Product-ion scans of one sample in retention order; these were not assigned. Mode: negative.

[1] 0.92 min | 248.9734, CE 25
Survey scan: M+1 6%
> {112.9844, 0.010}
> {248.9732, 1.000}

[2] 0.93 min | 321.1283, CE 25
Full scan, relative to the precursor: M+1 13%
> {95.0574, 0.130}
> {118.0646, 0.171}
> {152.1794, 0.133}
> {243.1492, 0.676}
> {275.1403, 0.616}
> {287.1396, 1.000}
> {321.1282, 0.324}

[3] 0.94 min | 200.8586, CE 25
> {75.0070, 0.016}
> {89.0231, 0.126}
> {99.9244, 0.185}
> {115.9193, 0.020}
> {139.1118, 0.094}
> {183.1031, 0.041}
> {200.8588, 1.000}

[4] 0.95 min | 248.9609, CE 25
> {112.9844, 1.000}

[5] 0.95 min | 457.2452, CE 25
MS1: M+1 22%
> {90.3157, 0.062}
> {97.4771, 0.191}
> {135.0652, 1.000}
> {145.3266, 0.052}
> {181.0710, 0.155}
> {200.4449, 0.057}
> {221.1544, 0.737}

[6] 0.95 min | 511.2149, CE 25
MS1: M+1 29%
> {98.9373, 0.058}
> {113.9252, 0.228}
> {114.9326, 0.088}
> {115.9194, 0.058}
> {238.0646, 0.025}
> {242.1179, 0.023}
> {338.7027, 0.022}
> {464.3276, 0.028}
> {511.2151, 1.000}

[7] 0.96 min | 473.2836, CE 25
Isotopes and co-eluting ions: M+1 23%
> {97.1360, 0.034}
> {291.8668, 0.036}
> {310.1685, 0.045}
> {473.2824, 1.000}

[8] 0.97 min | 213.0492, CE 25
> {118.9228, 0.045}
> {127.0502, 0.066}
> {145.0609, 1.000}
> {153.0548, 0.051}

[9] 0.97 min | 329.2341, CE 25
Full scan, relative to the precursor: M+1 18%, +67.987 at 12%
> {90.9318, 0.073}
> {92.9260, 0.061}
> {96.0489, 0.044}
> {100.9318, 0.067}
> {102.9325, 0.064}
> {115.9194, 0.075}
> {146.9225, 0.114}
> {192.9279, 0.072}
> {206.1434, 0.041}
> {239.7527, 0.045}
> {311.0271, 0.099}
> {329.2335, 1.000}

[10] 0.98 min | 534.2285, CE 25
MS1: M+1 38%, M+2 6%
> {100.9318, 0.501}
> {115.9196, 1.000}
> {127.0527, 0.112}
> {158.9746, 0.886}
> {166.0883, 0.106}
> {307.0562, 0.114}
> {325.1390, 0.118}
> {470.1223, 0.113}
> {532.2646, 0.123}

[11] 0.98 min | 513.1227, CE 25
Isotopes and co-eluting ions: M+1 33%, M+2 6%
> {100.9323, 0.330}
> {115.9195, 1.000}
> {116.9273, 0.270}
> {196.9541, 0.046}
> {513.1224, 0.153}

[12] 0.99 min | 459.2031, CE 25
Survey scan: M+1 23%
> {102.9550, 1.000}
> {206.8972, 0.492}
> {222.8726, 0.507}
> {243.0036, 0.371}
> {419.0556, 0.449}

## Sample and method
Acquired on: Thermo Q Exactive Orbitrap
Method: negative ion mode
Run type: pooled QC
Sample: sample source: Renal cancer cells (RCC4) Factor Value[Ion; material: Renal cancer cells (RCC4); chromatography: Reversed phase; ACQUITY UPLC CSH C18 (150 x 2.1mm,1.7um)
Data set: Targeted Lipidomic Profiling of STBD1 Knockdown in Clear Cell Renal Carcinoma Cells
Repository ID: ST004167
